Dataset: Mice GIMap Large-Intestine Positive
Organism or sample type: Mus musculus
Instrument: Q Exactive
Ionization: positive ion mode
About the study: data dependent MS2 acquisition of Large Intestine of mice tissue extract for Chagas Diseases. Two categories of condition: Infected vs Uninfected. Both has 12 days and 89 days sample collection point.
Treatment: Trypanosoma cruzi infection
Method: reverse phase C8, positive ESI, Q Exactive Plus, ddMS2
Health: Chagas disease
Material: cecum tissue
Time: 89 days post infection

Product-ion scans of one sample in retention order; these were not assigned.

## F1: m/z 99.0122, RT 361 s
> 70 %: 71.0491	71.0605	56.0498 | 30–70 %: 77.0204
